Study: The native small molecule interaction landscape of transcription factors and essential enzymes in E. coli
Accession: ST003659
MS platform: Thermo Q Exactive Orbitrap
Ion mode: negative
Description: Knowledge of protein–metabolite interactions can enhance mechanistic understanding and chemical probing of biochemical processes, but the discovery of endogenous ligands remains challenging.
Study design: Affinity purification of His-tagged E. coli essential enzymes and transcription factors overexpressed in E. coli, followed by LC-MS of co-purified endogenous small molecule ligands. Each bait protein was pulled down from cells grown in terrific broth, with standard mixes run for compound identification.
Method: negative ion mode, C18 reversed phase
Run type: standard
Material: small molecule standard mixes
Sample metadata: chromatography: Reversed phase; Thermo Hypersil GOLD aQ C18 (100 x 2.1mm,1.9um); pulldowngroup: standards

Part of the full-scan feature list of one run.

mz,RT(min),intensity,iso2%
839.573,8.64,4.0e4,-
228.204,8.64,3.8e4,-
605.478,8.66,6.3e4,-
151.039,8.66,5.7e4,-
376.903,8.67,7.2e4,-
243.087,8.67,5.0e4,-
231.123,8.67,4.9e4,-
562.897,8.67,4.3e4,-
608.832,8.67,3.8e4,-
594.163,8.69,5.9e4,-
512.877,8.69,5.6e4,-
253.108,8.69,4.9e4,-
495.441,8.69,4.3e4,-
399.275,8.69,4.1e4,-
464.919,8.71,1.2e5,-
724.872,8.71,7.2e4,-
600.894,8.71,6.5e4,-
444.890,8.71,5.6e4,-
426.923,8.71,5.3e4,-
287.186,8.71,4.5e4,-
353.160,8.71,4.2e4,-
539.269,8.71,4.1e4,-
436.925,8.71,3.8e4,-
571.496,8.73,7.5e4,-
605.587,8.74,7.2e4,-
467.250,8.74,4.7e4,-
392.200,8.74,3.5e4,-
466.470,8.76,8.0e4,-
537.291,8.76,5.1e4,-
505.302,8.76,4.5e4,-
274.971,8.76,4.4e4,-
413.254,8.76,4.4e4,-
565.322,8.78,5.6e4,-
533.296,8.78,5.6e4,-
214.058,8.78,4.9e4,-
581.317,8.78,4.7e4,-
501.270,8.79,4.8e4,-
243.066,8.79,4.7e4,-
167.070,8.79,4.3e4,-
305.160,8.79,3.8e4,-
363.202,8.79,3.8e4,-
517.301,8.81,6.1e4,-
234.980,8.81,5.3e4,-
375.238,8.81,5.2e4,-
365.181,8.81,5.0e4,-
521.296,8.81,4.9e4,-
431.264,8.81,4.9e4,-
255.087,8.81,4.7e4,-
701.539,8.81,4.3e4,-
423.223,8.81,3.3e4,-
517.264,8.83,6.2e4,-
197.060,8.83,5.0e4,-
355.212,8.83,5.0e4,-
329.233,8.83,4.4e4,-
228.204,8.83,3.9e4,-
249.963,8.84,6.2e4,-
568.839,8.84,5.9e4,-
467.373,8.84,4.8e4,-
227.071,8.84,3.8e4,-
404.200,8.84,3.5e4,-
385.223,8.86,5.7e4,-
417.177,8.86,5.2e4,-
509.259,8.86,4.7e4,-
427.197,8.86,4.4e4,-
432.231,8.86,4.3e4,-
385.259,8.86,4.2e4,-
301.202,8.86,4.1e4,-
314.983,8.88,4.8e4,-
403.270,8.88,4.8e4,-
329.124,8.88,4.1e4,-
348.908,8.88,4.1e4,-
831.576,8.90,1.1e5,-
291.144,8.90,5.2e4,-
290.090,8.90,4.2e4,-
313.202,8.90,3.7e4,-
173.081,8.91,4.0e4,-
529.300,8.91,3.9e4,-
299.222,8.91,3.8e4,-
318.163,8.93,4.6e4,-
225.149,8.93,4.3e4,-
549.327,8.95,4.4e4,-
519.244,8.95,4.1e4,-
515.248,8.96,4.6e4,-
467.410,8.96,4.3e4,-
525.291,8.96,4.2e4,-
334.158,8.96,3.5e4,-
228.204,8.98,4.3e4,-
341.269,8.98,4.1e4,-
345.227,9.00,4.1e4,-
253.144,9.00,3.7e4,-
367.248,9.00,3.6e4,-
173.044,9.01,4.6e4,-
557.298,9.01,4.3e4,-
364.877,9.01,3.9e4,-
481.228,9.01,3.8e4,-
363.202,9.03,4.5e4,-
242.220,9.03,3.7e4,-
375.238,9.05,4.8e4,-
308.081,9.05,4.5e4,-
329.124,9.05,3.4e4,-
